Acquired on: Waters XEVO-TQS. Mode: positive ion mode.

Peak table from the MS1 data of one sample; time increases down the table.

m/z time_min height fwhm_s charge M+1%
465.521 4.80 2.3e6 28 - -
198.492 4.80 2.2e6 16 - -
465.649 4.80 1.9e6 57 - -
233.759 4.80 1.9e6 25 - -
233.823 4.80 1.8e6 25 - -
179.802 4.80 1.5e6 22 - -
144.600 4.80 1.4e6 44 - -
507.445 4.80 1.4e6 47 - -
492.467 4.80 1.3e6 44 - -
275.874 4.85 2.2e6 38 - -
181.915 4.85 1.9e6 13 - -
421.486 4.85 1.5e6 101 - -
233.887 4.85 1.5e6 32 - -
507.829 4.85 1.4e6 89 - -
145.112 4.91 2.1e6 54 - -
508.085 4.91 1.5e6 16 - -
163.865 4.91 1.5e6 16 - -
508.021 4.91 1.4e6 73 - -
359.209 4.96 2.0e6 101 - -
233.695 4.96 1.4e6 22 - -
147.032 4.96 1.4e6 25 - -
360.105 4.96 1.3e6 41 - -
429.806 4.96 1.1e6 35 - -
360.745 5.01 2.1e6 44 - -
278.946 5.01 1.6e6 38 - -
493.107 5.01 1.6e6 51 - -
146.904 5.01 1.4e6 22 - -
395.436 5.07 1.9e6 51 - -
395.884 5.07 1.6e6 32 - -
492.787 5.07 1.6e6 28 - -
278.882 5.07 1.3e6 22 - -
144.728 5.12 2.7e6 44 - -
250.464 5.12 1.5e6 22 - -
466.417 5.17 1.3e6 28 - -
465.585 5.28 2.4e6 25 - -
430.126 5.28 2.4e6 41 - -
359.273 5.28 1.9e6 32 - -
303.716 5.28 1.9e6 47 - -
466.609 5.28 1.2e6 16 - -
422.318 5.33 2.2e6 25 - -
429.550 5.33 1.2e6 19 - -
507.573 5.38 2.1e6 51 - -
429.934 5.38 1.2e6 22 - -
500.852 5.38 1.1e6 16 - -
507.509 5.43 1.6e6 123 - -
505.909 5.43 9.1e5 28 - -
507.701 5.49 2.0e6 19 - -
563.769 5.49 1.7e6 47 - -
713.989 5.49 1.2e6 28 - -
466.353 5.54 2.0e6 47 - -
395.948 5.54 1.5e6 28 - -
790.795 5.59 3.5e6 13 - -
395.564 5.59 1.9e6 28 - -
332.455 5.59 1.4e6 13 - -
279.138 5.59 1.3e6 22 - -
536.887 5.59 8.9e5 25 - -
598.716 5.59 8.3e5 22 - -
395.692 5.65 1.5e6 89 - -
337.255 5.65 9.7e5 25 - -
304.420 5.65 9.3e5 22 - -
507.189 5.65 8.9e5 35 - -
777.162 5.70 4.1e6 19 - -
429.998 5.70 1.4e6 92 - -
438.639 5.70 1.4e6 41 - -
429.806 5.75 2.0e6 32 - -
757.513 5.75 1.6e6 22 - -
395.500 5.75 1.6e6 66 - -
347.880 5.75 1.3e6 22 - -
436.591 5.75 1.2e6 28 - -
303.844 5.75 8.4e5 28 - -
432.175 5.75 8.2e5 16 - -
430.190 5.80 2.1e6 19 - -
429.486 5.80 1.8e6 13 - -
429.870 5.80 1.7e6 54 - -
395.628 5.80 1.3e6 51 - -
303.780 5.80 9.9e5 32 - -
429.934 5.86 2.3e6 25 - -
429.742 5.86 2.1e6 70 - -
429.550 5.86 1.7e6 25 - -
394.412 5.86 1.7e6 63 - -
336.807 5.86 1.3e6 35 - -
337.127 5.86 9.0e5 32 - -
421.550 5.91 2.4e6 63 - -
429.678 5.91 1.6e6 54 - -
396.076 5.91 1.4e6 35 - -
563.897 5.91 1.3e6 28 - -
250.528 5.91 1.3e6 32 - -
360.105 5.91 1.3e6 22 - -
144.536 5.91 1.2e6 28 - -
527.478 5.91 1.1e6 32 - -
506.036 5.91 1.1e6 35 - -
431.727 5.91 9.8e5 25 - -
500.596 5.91 8.2e5 32 - -
385.835 5.96 1.4e6 32 - -
507.445 5.96 1.2e6 28 - -
430.766 5.96 1.1e6 22 - -
642.815 5.96 8.8e5 28 - -
278.754 5.96 8.7e5 28 - -
430.062 6.01 2.5e6 35 - -
466.225 6.01 2.4e6 25 - -
